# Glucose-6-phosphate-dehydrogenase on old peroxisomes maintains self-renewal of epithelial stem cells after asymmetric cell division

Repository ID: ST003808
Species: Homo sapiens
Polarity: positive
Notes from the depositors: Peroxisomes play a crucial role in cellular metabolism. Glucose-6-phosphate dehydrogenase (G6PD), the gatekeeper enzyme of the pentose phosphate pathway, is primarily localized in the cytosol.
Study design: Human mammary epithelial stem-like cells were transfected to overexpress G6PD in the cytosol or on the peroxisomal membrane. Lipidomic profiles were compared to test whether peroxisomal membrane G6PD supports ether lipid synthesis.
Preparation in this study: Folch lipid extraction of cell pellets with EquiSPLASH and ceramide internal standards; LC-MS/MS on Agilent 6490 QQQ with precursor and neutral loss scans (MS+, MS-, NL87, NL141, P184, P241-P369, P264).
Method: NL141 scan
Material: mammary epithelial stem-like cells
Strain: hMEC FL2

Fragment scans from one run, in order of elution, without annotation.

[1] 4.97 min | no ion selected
strong (>30%): 634.300 811.900 846.500 836.600 644.300 678.900 723.200 802.100 669.100 624.800 738.100 767.600 792.400 654.100

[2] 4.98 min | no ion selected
strong (>30%): 662.200 635.000 862.300 625.600 714.300 783.400 704.600 670.000 660.200 694.700 679.800 748.900 719.500 793.200

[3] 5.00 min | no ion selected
strong (>30%): 678.300 664.300 740.000 661.100 818.800 705.400 799.300 843.400 626.500 641.400 731.300 809.000 750.800 651.300

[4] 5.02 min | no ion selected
strong (>30%): 664.100 665.200 642.400 854.200 721.200 790.300 878.900 676.900 834.600 844.400 632.600 686.700 851.100 731.000

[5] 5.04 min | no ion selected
strong (>30%): 664.500 663.700
medium (5-30%): 667.400 801.000 870.000 722.200 732.000 791.200 825.800 697.500 860.300 653.300 766.500 712.400

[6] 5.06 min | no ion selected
strong (>30%): 664.500 663.000 673.800 846.400 683.600 787.200 866.000 762.400 708.300 718.100 698.600 752.700 777.500 821.700

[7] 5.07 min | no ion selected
strong (>30%): 860.400 665.000 679.800 689.600 812.800 655.100 768.500 803.000 822.600 641.500 733.900 645.300 758.600 778.300

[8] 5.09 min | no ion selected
strong (>30%): 665.000 708.600 744.800 739.800 685.600 784.200 774.400 838.300 651.100 873.000 695.500 641.200 764.500 803.800

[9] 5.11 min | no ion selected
strong (>30%): 664.500 665.500 634.200 824.600 657.000 735.900 666.700 701.300 814.800 804.900 868.900 834.300 622.400 632.200

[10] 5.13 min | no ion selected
strong (>30%): 664.500 666.700 687.300 726.900 850.100 682.600 692.400 771.300 657.900 736.700 623.400 648.100 638.400 702.300

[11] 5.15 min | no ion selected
strong (>30%): 660.000 683.900 663.900 752.600 875.800 796.900 762.400 841.300 629.300 806.700 718.000 787.100 759.300 856.200

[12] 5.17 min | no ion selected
strong (>30%): 714.000 802.700 847.100 669.700 704.200 679.400 793.000 738.800 748.600 871.900 646.100 758.400 684.800 768.100

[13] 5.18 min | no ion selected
strong (>30%): 621.500 744.600 843.100 754.400 789.000 852.900 779.200 655.900 665.700 798.800 734.800 680.900 710.000 868.000

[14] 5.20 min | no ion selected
strong (>30%): 664.600 696.300 829.400 661.700 839.100 794.800 627.200 718.200 740.700 785.000 730.800 800.200 819.600 873.800

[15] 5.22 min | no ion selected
strong (>30%): 627.300 664.600 746.500 692.300 869.800 800.600 879.600 702.100 623.100 638.100 647.900 771.300 790.900 860.000

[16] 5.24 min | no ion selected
strong (>30%): 621.400 665.500 865.800 786.800 821.400 742.400 698.100 653.800 763.200 777.100 663.600 688.300 624.300 752.200

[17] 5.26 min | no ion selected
strong (>30%): 816.500 661.400 871.600 704.000 728.800 684.400 640.000 817.500 626.100 782.900 792.700 861.800 649.800 827.200

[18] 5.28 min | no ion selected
strong (>30%): 663.000 813.500 823.300 867.600 680.400 655.700 734.500 769.100 724.800 645.900 626.300 778.900 705.200 749.500

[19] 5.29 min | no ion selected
strong (>30%): 653.600 762.600 662.500 819.400 730.700 775.000 829.200 740.500 696.300 627.200 706.000 784.800 863.800 671.500

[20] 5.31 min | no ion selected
strong (>30%): 810.500 731.700 800.700 864.600 643.000 687.300 697.100 835.300 845.200 721.800 776.000 766.200 692.700 741.400

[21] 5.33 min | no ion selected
strong (>30%): 668.600 757.300 860.900 826.400 801.600 662.500 836.200 634.100 737.800 776.800 624.300 722.700 772.200 708.600

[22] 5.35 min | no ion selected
strong (>30%): 817.500 635.100 807.700 625.300 669.600 713.900 679.400 738.700 659.800 704.200 763.400 797.900 851.900 729.000

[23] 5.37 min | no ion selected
strong (>30%): 705.200 680.400 793.700 783.900 868.200 714.800 749.400 754.800 828.300 853.000 670.600 720.200 739.600 862.800

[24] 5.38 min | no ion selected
strong (>30%): 658.400 765.300 740.500 854.000 651.900 819.500 661.700 784.800 696.200 863.700 622.700 730.800 676.700 686.400

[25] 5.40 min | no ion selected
strong (>30%): 634.200 662.400 638.900 835.300 697.200 810.600 628.200 672.500 707.000 652.900 806.300 845.000 879.600 721.900

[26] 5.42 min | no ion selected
strong (>30%): 765.700 625.500 708.000 846.100 855.900 698.300 629.100 777.100 801.800 821.400 847.200 663.700 638.900 811.500

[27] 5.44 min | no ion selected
strong (>30%): 635.300 630.200 764.100 743.500 778.000 847.100 674.500 856.900 718.800 802.800 645.300 620.400 639.900 768.200

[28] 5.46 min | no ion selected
strong (>30%): 631.200 823.300 744.400 857.900 640.900 710.000 675.400 734.700 848.200 651.900 665.700 754.300 779.000 700.200

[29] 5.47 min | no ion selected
strong (>30%): 708.200 730.700 868.700 824.400 780.200 696.200 843.900 858.900 809.500 834.200 799.700 627.200 661.700 740.500

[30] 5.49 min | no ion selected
strong (>30%): 635.500 684.500 672.500 707.000 776.000 638.000 820.300 682.300 810.500 751.300 628.200 731.700 741.500 785.800
